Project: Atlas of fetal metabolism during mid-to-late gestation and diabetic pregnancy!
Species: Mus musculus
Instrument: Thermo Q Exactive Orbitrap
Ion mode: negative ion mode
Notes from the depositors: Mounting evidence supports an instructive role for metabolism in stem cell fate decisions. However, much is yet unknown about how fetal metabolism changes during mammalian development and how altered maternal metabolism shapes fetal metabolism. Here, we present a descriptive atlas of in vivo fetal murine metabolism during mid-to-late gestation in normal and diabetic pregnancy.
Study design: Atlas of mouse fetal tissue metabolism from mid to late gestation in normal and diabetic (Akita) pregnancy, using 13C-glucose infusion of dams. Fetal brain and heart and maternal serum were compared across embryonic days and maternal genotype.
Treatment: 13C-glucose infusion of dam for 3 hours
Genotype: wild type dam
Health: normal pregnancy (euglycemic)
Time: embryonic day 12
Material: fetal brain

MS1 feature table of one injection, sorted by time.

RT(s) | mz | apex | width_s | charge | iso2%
759 | 364.024 | 2.2e5 | 29 | 1 | 6
759 | 342.030 | 1.2e5 | 23 | 1 | 12
759 | 320.002 | 1.1e5 | 16 | - | -
759 | 440.006 | 6.2e4 | 23 | - | -
759 | 182.937 | 5.5e4 | 16 | - | -
759 | 182.898 | 4.0e4 | 39 | - | -
759 | 461.987 | 3.5e4 | 29 | - | -
759 | 137.939 | 3.3e4 | 523 | - | -
759 | 320.024 | 2.8e4 | 16 | - | -
759 | 184.951 | 2.4e4 | 67 | - | -
759 | 103.013 | 1.8e4 | 514 | - | -
759 | 446.016 | 1.7e4 | 23 | - | -
759 | 535.993 | 1.6e4 | 13 | - | -
759 | 729.053 | 1.5e4 | 19 | - | -
759 | 182.981 | 1.5e4 | 20 | - | -
759 | 100.021 | 1.5e4 | 427 | - | -
759 | 91.030 | 1.4e4 | 112 | - | -
759 | 180.065 | 1.1e4 | 94 | - | -
762 | 364.012 | 5.1e4 | 26 | 1 | -
762 | 386.006 | 4.7e4 | 26 | - | -
762 | 379.988 | 2.2e4 | 26 | - | -
762 | 385.994 | 2.0e4 | 22 | - | -
762 | 575.111 | 1.8e4 | 26 | - | -
762 | 306.165 | 1.7e4 | 19 | - | -
762 | 200.002 | 1.1e4 | 383 | - | -
762 | 186.964 | 1.1e4 | 77 | - | -
765 | 291.054 | 1.2e4 | 13 | - | -
768 | 195.904 | 1.1e5 | 44 | 1 | -
768 | 272.882 | 9.5e4 | 23 | - | -
768 | 183.028 | 4.6e4 | 67 | - | -
768 | 494.171 | 3.2e4 | 16 | - | -
768 | 516.155 | 2.8e4 | 16 | - | -
768 | 273.882 | 2.2e4 | 20 | - | -
768 | 138.986 | 1.7e4 | 139 | - | -
768 | 290.892 | 1.4e4 | 27 | - | -
768 | 361.149 | 1.3e4 | 349 | - | -
768 | 314.017 | 1.1e4 | 13 | - | -
768 | 160.968 | 1.0e4 | 99 | - | -
772 | 198.953 | 4.8e4 | 161 | - | -
772 | 196.901 | 3.0e4 | 40 | - | -
